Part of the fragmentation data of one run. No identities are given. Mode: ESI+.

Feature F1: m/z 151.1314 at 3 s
MZ  intensity %
91.0573  9
104.0084  8
106.0623  10
108.0846  8
118.0646  10
120.0835  7
123.0796  9
125.9688  12
128.0209  9
128.9436  7
128.9888  9
129.0182  5
134.0962  22
134.9394  11
135.1038  100
135.8448  5
136.1095  21
137.1067  6
151.1299  17

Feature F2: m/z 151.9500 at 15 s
MZ  intensity %
120.0813  5
134.0956  19
135.1041  48
136.1081  13
150.0216  6
150.1269  100

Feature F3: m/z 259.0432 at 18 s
MZ  intensity %
105.9332  28
120.0318  25
128.0073  27
131.0009  45
132.0032  25
141.0051  25
143.0008  21
149.9480  27
156.0353  25
157.0512  23
166.9775  34
168.0336  24
170.0344  24
171.0186  21
176.0178  26
177.0226  25
178.0239  23
193.0147  23
202.9916  23
204.0309  21
212.0131  23
217.0358  32
218.0422  23
228.0671  32
229.0304  44
239.0357  22
243.0443  36
259.0417  100

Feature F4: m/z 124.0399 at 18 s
MZ  intensity %
102.9273  11
104.0063  13
105.0379  7
106.0643  12
108.0420  13
117.0202  12
122.0965  11
124.0394  100

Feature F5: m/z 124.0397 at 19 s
MZ  intensity %
98.9743  8
104.0266  8
106.0253  9
107.0710  9
110.9817  12
116.9706  9
122.0153  9
122.0967  9
124.0393  100

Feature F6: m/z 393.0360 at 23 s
MZ  intensity %
110.9749  5
138.9709  13
156.9805  74
174.9906  57
193.0017  22
256.9946  7
275.0071  100
276.0096  6
293.0176  33

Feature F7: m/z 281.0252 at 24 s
MZ  intensity %
101.0216  11
120.0229  10
134.9989  27
137.0301  15
147.0184  11
155.0200  9
156.9825  11
160.9716  19
161.9774  9
162.9972  100
163.9962  14
169.0073  11
181.0081  78
187.0140  14
188.0342  12
191.0179  10
193.0007  9
199.0245  10
211.0403  10
218.9598  10
220.0419  9
235.1143  12
237.0207  10
245.0238  12
261.0230  10
263.0114  61
279.0420  9
279.2315  9

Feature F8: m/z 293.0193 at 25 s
MZ  intensity %
101.0218  23
115.0029  10
119.9945  9
138.0040  17
138.9669  17
142.0182  16
144.9586  20
156.0175  10
156.9801  100
157.9826  10
158.8995  9
172.9520  16
174.9909  30
176.0140  15
184.0118  14
185.0220  28
185.9957  10
190.9639  20
193.0010  19
217.0044  9
226.0251  22
232.9738  17
235.0266  31
248.9903  14
275.0062  62
290.9764  11
291.0025  10
293.0170  40

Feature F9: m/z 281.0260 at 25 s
MZ  intensity %
101.0220  6
102.9595  6
110.9752  7
115.0115  9
123.1190  6
129.0359  8
145.0510  7
147.0087  6
153.0120  29
156.9787  7
160.9727  9
161.0314  9
162.9975  100
163.1497  7
163.9998  8
171.0210  8
181.0069  49
182.0073  8
197.0065  8
197.1533  8
217.0068  6
234.0352  8
253.9070  8
263.0117  28
264.0150  9
279.0334  7
279.2913  7
281.0284  10

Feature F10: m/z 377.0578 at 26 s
MZ  intensity %
131.0179  12
133.0076  8
141.0036  18
159.0142  26
161.0048  6
177.0238  12
195.0117  19
195.0346  10
197.0279  12
213.0241  23
214.0228  10
215.0133  16
215.0388  10
223.0079  14
231.0322  32
233.0228  6
241.0176  46
242.0211  23
243.0154  18
259.0287  92
260.0304  20
260.9733  7
261.0220  36
261.0625  12
262.0257  7
277.0390  100
278.0415  23
279.0325  18

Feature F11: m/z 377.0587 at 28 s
MZ  intensity %
113.0069  5
131.0180  7
133.0093  6
141.0033  7
159.0129  21
161.0068  6
177.0239  9
178.0236  5
179.0109  9
195.0138  9
197.0094  5
197.0318  6
213.0226  10
215.0357  5
223.0079  11
231.0315  8
241.0174  34
242.0222  9
243.0153  6
259.0297  100
260.0314  14
261.0222  16
261.0545  10
277.0385  65
278.0409  5
279.0353  16
291.0602  6
297.0376  8

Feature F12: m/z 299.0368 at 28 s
MZ  intensity %
101.0263  15
104.0122  15
106.0027  17
109.1005  15
115.9653  22
119.0134  15
138.9682  19
142.0206  16
148.0190  18
156.9789  23
163.0567  15
170.9767  28
174.9922  15
175.0112  22
179.0298  15
182.0103  29
183.0031  100
185.0292  20
189.0359  15
191.0193  39
192.0286  43
201.0129  19
218.0066  18
233.0324  28
241.0190  28
257.2437  28
261.0184  18
264.0139  22

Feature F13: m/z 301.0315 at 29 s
MZ  intensity %
99.0079  9
101.0219  14
119.0134  10
119.0357  9
130.0099  10
138.9699  15
145.0139  15
153.0096  11
156.9809  8
163.0252  9
164.9916  17
174.9902  14
176.0150  10
181.0078  18
183.0022  100
183.0976  9
185.0164  10
191.0174  26
193.0037  11
201.0211  10
202.0303  12
217.0133  9
242.0395  18
243.0347  10
259.0293  10
263.0137  23
264.0108  16
277.0455  9

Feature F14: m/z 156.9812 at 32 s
MZ  intensity %
105.9986  14
110.1007  11
110.9774  11
112.9548  11
116.9727  14
119.9990  10
124.0085  29
124.0591  14
127.0072  5
128.9968  14
133.0134  14
137.1257  8
138.0085  47
138.9659  13
141.9567  7
147.0105  38
153.9564  7
155.0795  100
156.9789  42

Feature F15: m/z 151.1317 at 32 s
MZ  intensity %
104.0631  5
105.9843  7
106.0635  13
106.0806  6
107.0738  11
110.0109  6
110.9764  12
111.0424  8
111.9734  6
118.9614  4
120.0812  15
121.0806  7
122.0938  5
124.0151  8
124.9610  5
128.0230  5
132.0763  6
133.0892  6
134.0947  32
135.0802  5
135.1045  100
135.1329  7
136.1081  16
138.0057  4
146.9967  4
151.1306  36

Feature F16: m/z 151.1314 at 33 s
MZ  intensity %
94.0670  6
110.9753  5
111.0152  5
115.9547  5
119.0742  8
120.0785  22
132.0020  8
134.0958  27
135.0455  6
135.1037  100
136.1061  27
139.9860  4
151.1297  31

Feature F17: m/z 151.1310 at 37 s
MZ  intensity %
120.0789  15
122.0592  4
122.0927  7
134.0968  17
135.1039  100
136.1065  19
137.1094  10
151.1301  22

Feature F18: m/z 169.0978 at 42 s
MZ  intensity %
84.9420  10
98.0577  10
99.0554  10
103.0141  8
103.0545  7
104.0549  10
105.9986  11
110.9727  10
111.9755  7
120.0813  14
121.0835  14
122.8697  4
124.0129  11
125.9843  8
128.9705  12
129.9510  6
130.9170  5
140.9507  8
141.1138  9
152.0658  8
152.1124  9
156.9788  6
160.0341  10
169.0956  100

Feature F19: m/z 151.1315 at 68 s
MZ  intensity %
75.9092  5
84.0675  4
90.9774  7
100.9901  8
103.0587  8
105.0603  8
107.0091  5
108.0824  6
110.0126  12
119.0504  6
120.0753  5
121.0850  8
123.0154  7
131.0400  7
132.0060  19
134.0945  35
134.9415  7
135.1031  100
136.0697  7
136.1044  28
148.1110  8
149.0597  7
151.1292  13

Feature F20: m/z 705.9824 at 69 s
MZ  intensity %
315.9987  12
327.9469  8
376.3723  11
408.9111  11
425.2410  8
428.9302  11
437.9335  9
468.9889  11
472.8628  9
477.9963  11
510.2375  11
517.9355  8
535.9390  10
539.9945  10
540.9773  11
564.9745  8
575.0809  8
581.4507  11
581.9910  8
582.0268  13
602.0198  23
602.1129  11
603.0367  8
644.0063  100
645.0104  17
646.0410  12
685.9567  10
705.9793  44

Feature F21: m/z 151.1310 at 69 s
MZ  intensity %
106.0622  6
107.0483  6
120.0831  8
121.0872  7
128.0253  7
132.0038  14
133.0066  6
134.0961  59
135.1031  100
136.1077  18
136.1324  7
137.1118  7
138.0268  8
138.0993  9
141.0240  8
144.0009  7
151.1302  38

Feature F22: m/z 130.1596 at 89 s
MZ  intensity %
86.9549  9
99.5119  10
106.5013  9
130.1594  100

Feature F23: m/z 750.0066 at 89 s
MZ  intensity %
129.0496  10
130.1596  100
131.1583  9
201.9751  10
316.9333  11
337.0883  9
437.9543  11
439.2088  8
439.8931  10
457.1859  8
491.9549  9
498.8251  8
518.4202  9
520.8791  12
526.9102  9
553.4631  10
582.0027  10
599.9368  8
602.8260  8
603.0166  9
605.9426  7
638.9785  9
644.0074  10
659.9642  8
705.9822  8
706.9854  14
709.9751  10
725.9834  9

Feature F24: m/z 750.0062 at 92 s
MZ  intensity %
129.0519  14
130.1586  100
131.1631  9
132.1656  9
289.9887  4
367.9453  6
399.9582  6
441.3052  5
497.1776  6
519.3452  5
553.9503  5
582.0317  7
591.9354  7
602.0165  6
603.0090  10
606.8887  10
622.0285  5
623.0266  8
644.0002  5
647.5038  5
661.0139  6
675.9718  5
678.0120  5
685.9482  5
689.7532  7
704.0908  5
705.9791  24
723.9956  4

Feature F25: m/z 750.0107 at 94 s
MZ  intensity %
129.0497  8
129.0677  8
130.1586  100
131.1635  12
365.9666  8
389.9205  7
420.9102  12
438.1168  6
455.9996  6
506.7819  7
517.9944  10
547.8777  9
555.0000  6
582.0117  6
585.8887  6
589.1786  7
602.0130  9
659.9500  7
659.9908  9
663.0672  7
667.2041  7
705.9852  12
706.0309  7
706.9911  7
710.9938  7
728.9573  6
744.9924  7
750.0212  6

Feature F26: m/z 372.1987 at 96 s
MZ  intensity %
110.9712  33
121.0259  37
136.9790  42
194.9766  38
212.9820  34
229.9162  31
229.9765  37
240.0197  32
264.0272  38
269.9389  39
283.8668  32
287.1252  44
290.9289  41
292.9582  48
299.9794  32
302.8783  35
313.9537  33
317.9937  38
328.9316  34
330.9886  37
333.9933  32
337.9915  49
338.9987  100
347.9944  75
349.0038  43
350.1435  37
354.9377  32
355.9545  50

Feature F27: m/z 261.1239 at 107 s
MZ  intensity %
99.9627  11
107.0471  32
108.0472  11
112.0282  12
113.0691  12
118.0644  14
125.0723  14
136.0771  29
137.0791  14
147.0426  12
153.9885  11
154.0748  13
155.0814  23
179.9685  12
192.9987  12
199.0399  17
199.9494  15
203.0286  12
219.1073  13
220.9463  14
224.9221  13
227.1063  14
232.0121  16
233.1263  13
235.1022  17
237.1205  13
245.1024  12
261.1247  100

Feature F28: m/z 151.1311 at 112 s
MZ  intensity %
94.0670  7
107.0697  8
110.0120  8
112.0555  9
120.0811  19
124.0151  7
127.0094  4
134.0965  30
135.1041  100
135.9606  4
136.1071  17
137.0092  4
138.0898  5
144.9600  7
151.1279  16

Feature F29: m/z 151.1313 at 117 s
MZ  intensity %
94.0689  9
110.0109  10
110.9744  12
118.0666  9
120.0274  10
120.0807  22
122.0917  7
128.0207  12
129.0182  10
131.9528  7
131.9986  11
134.0963  48
135.1025  100
136.1048  47
137.0242  8
141.8405  6
146.9943  7
149.1035  8
151.1300  19

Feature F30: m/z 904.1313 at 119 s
MZ  intensity %
124.9699  8
281.1022  9
283.1053  43
419.9592  12
422.4302  12
481.8109  10
488.8918  8
498.0164  13
544.9421  9
548.5019  8
586.4521  12
622.0171  10
622.1821  8
632.8356  9
644.0042  100
644.1828  8
644.3574  9
645.0012  18
645.9932  9
648.4103  9
653.7932  12
667.8414  8
702.9344  10
707.7390  9
730.9142  15
783.8580  15
836.9650  15
848.7285  9

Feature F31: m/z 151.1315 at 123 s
MZ  intensity %
92.0283  7
93.0756  9
104.0225  7
110.0172  5
112.0050  6
120.0840  6
121.0784  5
128.0185  8
128.9863  9
132.0004  23
133.0249  4
134.0969  18
135.1034  100
136.1052  8
137.1118  5
151.1284  22

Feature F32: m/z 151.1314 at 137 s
MZ  intensity %
109.9400  10
120.0819  12
128.0230  6
132.0021  10
134.0954  85
134.9485  13
135.1045  100
135.8423  9
136.1045  26
136.9883  13
149.1205  10
151.1313  44

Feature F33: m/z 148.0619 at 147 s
MZ  intensity %
106.0033  11
106.9186  14
107.0701  14
110.9733  14
114.9518  20
114.9689  11
120.0789  22
122.0197  14
123.0242  13
124.0151  14
124.9922  10
128.9818  12
130.0168  14
132.0001  42
134.0974  37
135.1048  100
136.9859  9
138.0338  15

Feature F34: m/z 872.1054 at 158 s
MZ  intensity %
248.0995  8
251.0857  6
253.0328  10
399.7552  8
479.6947  6
490.9138  8
562.8951  5
590.9092  10
601.8834  6
602.4449  9
602.8163  10
622.0383  6
643.8071  8
644.0087  100
645.0072  25
645.9044  6
652.7608  7
676.5875  7
683.4744  5
699.6797  8
718.9279  6
721.6198  7
723.9847  6
725.8280  6
726.8309  6
726.9812  6
740.8913  6
756.8318  6

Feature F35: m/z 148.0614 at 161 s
MZ  intensity %
106.0070  20
107.0030  16
110.9754  14
112.9909  12
118.0645  8
120.0771  9
124.0127  14
127.0499  18
128.9796  9
131.9643  14
132.0013  49
134.0954  73
134.9439  8
135.1036  100
142.0255  15

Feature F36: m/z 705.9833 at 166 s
MZ  intensity %
125.9955  9
225.9561  10
294.9884  12
311.9328  8
349.9238  8
394.9629  10
399.3732  8
414.2122  7
438.9252  7
444.9288  7
447.9480  9
460.9768  8
473.9280  8
521.9971  7
540.0085  14
541.8062  8
541.9590  7
577.9767  10
582.0161  7
602.0303  25
603.0312  17
613.3872  6
621.9914  8
644.0084  100
645.0074  12
658.9073  11
688.0397  8
705.9810  23

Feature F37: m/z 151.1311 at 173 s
MZ  intensity %
99.0455  9
106.0540  4
110.0047  7
111.0068  8
115.0564  8
119.0723  8
120.0800  15
121.0923  8
122.0944  6
123.0507  6
128.0180  8
132.0052  6
132.0832  6
133.0065  6
134.0968  29
135.1046  100
136.1073  27
149.1204  7
151.1303  22

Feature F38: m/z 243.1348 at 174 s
MZ  intensity %
101.0121  12
129.0632  8
132.0100  8
132.1017  72
133.0999  11
141.0641  12
144.1131  11
176.0124  13
178.9607  10
179.1098  12
182.9577  9
188.9169  8
189.2288  10
197.1282  100
198.0963  9
198.1302  16
199.9804  10
203.0257  9
203.9540  11
207.0495  11
209.9317  10
212.8774  12
215.1104  9
217.1350  7
231.8939  10
232.0849  9
233.0834  10
241.1274  10

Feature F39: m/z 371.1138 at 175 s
MZ  intensity %
142.0041  47
158.0128  58
228.9063  48
239.9760  47
241.8480  65
247.9345  69
265.1050  53
269.9355  53
272.9390  54
284.9172  49
285.9830  53
292.0425  52
296.9412  52
319.0769  53
324.9982  53
328.0020  52
328.9944  54
330.9864  50
337.0188  73
338.0023  53
338.9898  100
339.9920  59
347.9980  54
349.0048  69
349.9907  56
351.0303  59

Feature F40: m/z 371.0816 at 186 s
MZ  intensity %
154.0736  11
158.0102  13
159.0104  77
161.0386  10
162.9693  12
177.0206  100
195.0316  32
196.0345  13
205.0153  41
211.1419  54
223.0273  32
233.0043  11
241.0380  23
241.9903  10
244.0596  10
247.9364  10
251.0192  16
254.0125  13
288.0454  27
297.0594  11
315.0865  10
318.1038  10
320.9993  12
325.0731  22
328.9097  11
353.0669  56
354.0687  18
355.1100  12

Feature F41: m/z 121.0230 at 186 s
MZ  intensity %
102.0481  18
103.0535  100
104.0427  10
104.0611  8
105.0637  10
107.0276  9

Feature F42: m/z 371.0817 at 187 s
MZ  intensity %
103.0544  14
121.9844  9
144.0127  9
158.0052  9
159.0102  100
160.0180  17
177.0206  83
183.0437  8
185.9957  9
195.0322  30
200.0280  8
205.0161  31
211.1440  20
214.0112  8
223.0265  49
224.0334  10
228.9061  13
242.0424  8
267.0429  8
288.0477  32
297.0449  17
307.0834  9
312.9668  11
325.0784  19
348.0794  9
353.0696  54
358.0147  8
371.0770  67

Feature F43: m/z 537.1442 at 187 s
MZ  intensity %
159.0112  35
177.0212  68
178.0237  9
188.0069  5
195.0326  18
196.0316  4
200.0222  5
205.0168  29
206.0206  5
214.0219  10
223.0272  30
224.0291  4
232.0331  5
241.0363  17
288.0488  16
290.0424  5
325.0733  11
353.0648  13
371.0789  100
372.0791  23
389.0895  29
390.0901  15

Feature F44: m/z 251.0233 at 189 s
MZ  intensity %
103.0080  12
107.0482  13
128.9818  12
159.0103  72
160.0168  11
168.9194  11
169.0230  17
177.0206  100
177.9238  13
178.0267  16
179.0272  12
183.0383  21
186.0393  15
195.0291  38
201.0490  30
202.0485  14
205.0148  37
206.0150  18
211.0346  12
217.0264  11
223.0261  48
229.0449  11
229.1140  14
230.0458  13
231.0400  12
241.0357  30
249.1349  24
251.0214  31

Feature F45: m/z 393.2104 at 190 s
MZ  intensity %
115.9933  12
148.9212  13
149.0257  15
166.0836  11
222.0125  12
231.9363  14
234.0415  16
235.0381  12
255.9854  14
272.9356  12
287.1082  13
307.0522  12
309.2076  11
320.9851  15
321.6558  13
331.2093  12
335.1580  11
336.9493  11
337.9932  12
347.1891  12
348.0147  15
348.9936  12
351.8137  11
358.0162  19
360.0067  13
369.9864  16
373.9590  11
393.2100  100

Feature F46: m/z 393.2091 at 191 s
MZ  intensity %
98.9722  14
142.9686  12
143.1019  13
147.0112  16
149.0237  12
167.0350  12
214.0986  12
218.0244  13
222.0066  12
302.0578  13
305.1232  16
309.1621  12
315.6909  12
328.9964  12
333.9799  13
347.9348  13
348.1167  12
349.0437  13
351.0115  13
353.9409  11
355.9468  12
360.0125  15
366.8806  15
367.0179  13
371.9597  12
373.9565  13
376.9321  12
393.2083  100

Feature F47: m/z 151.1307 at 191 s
MZ  intensity %
107.0688  8
110.0088  7
110.9732  5
116.9275  9
120.0840  13
128.0229  8
132.0132  8
132.0786  7
133.0845  6
134.0961  34
135.1045  100
136.1068  13
138.0150  9
148.1136  8
148.8581  5
151.1309  31

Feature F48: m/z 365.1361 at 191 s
MZ  intensity %
134.9808  11
165.0081  13
184.0198  14
215.9927  17
224.0603  11
229.0177  13
230.9129  12
231.0793  11
237.0886  11
239.9297  12
246.9816  12
262.9416  11
265.2151  11
283.8901  13
284.8633  14
294.8277  17
303.9576  16
319.8985  13
323.0028  13
323.2282  11
323.8403  12
327.2270  11
345.2338  11
351.0209  15
352.0190  13
359.2511  14
363.3441  11
365.1340  100

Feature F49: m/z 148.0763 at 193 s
MZ  intensity %
94.0766  9
106.0068  16
108.0803  7
108.9884  10
120.0824  13
121.0215  9
128.9840  7
132.0027  14
134.0966  21
135.1039  100
141.0216  12

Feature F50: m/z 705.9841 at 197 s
MZ  intensity %
287.1790  12
328.9783  9
346.9294  9
370.8443  9
410.3730  11
415.3955  11
422.8679  11
441.4595  16
444.9370  9
517.5593  8
575.0997  13
585.5029  14
602.0229  29
602.5423  9
603.0016  9
611.9780  10
622.0249  13
623.0533  12
639.9553  9
644.0077  100
644.1147  12
644.3572  9
645.0136  27
646.0103  12
647.9744  14
683.7446  9
686.1092  10
691.7089  10

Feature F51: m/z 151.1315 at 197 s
MZ  intensity %
95.0637  13
104.9073  7
105.0602  9
108.0782  9
108.9842  9
110.0359  8
119.0047  9
120.0817  8
121.0893  7
124.0129  7
128.0928  7
128.9795  9
132.0067  17
134.0954  49
135.1043  100
136.1050  36
138.1507  8
144.0438  9
149.1204  9
151.1320  28

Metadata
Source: Actinomyces naeslundii
Mass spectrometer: maXis
Study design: Oral bacterial isolate Actinomyces naeslundii was grown anaerobically in SHI medium and sampled at several time points to profile secreted peptidic small molecules by LC-MS/MS. The design compares extracts at different growth times, with two replicates each.
This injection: material: bacterial culture extract; medium: SHI medium; time: 72 h
Data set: Actinomyces naeslundi oral isolate
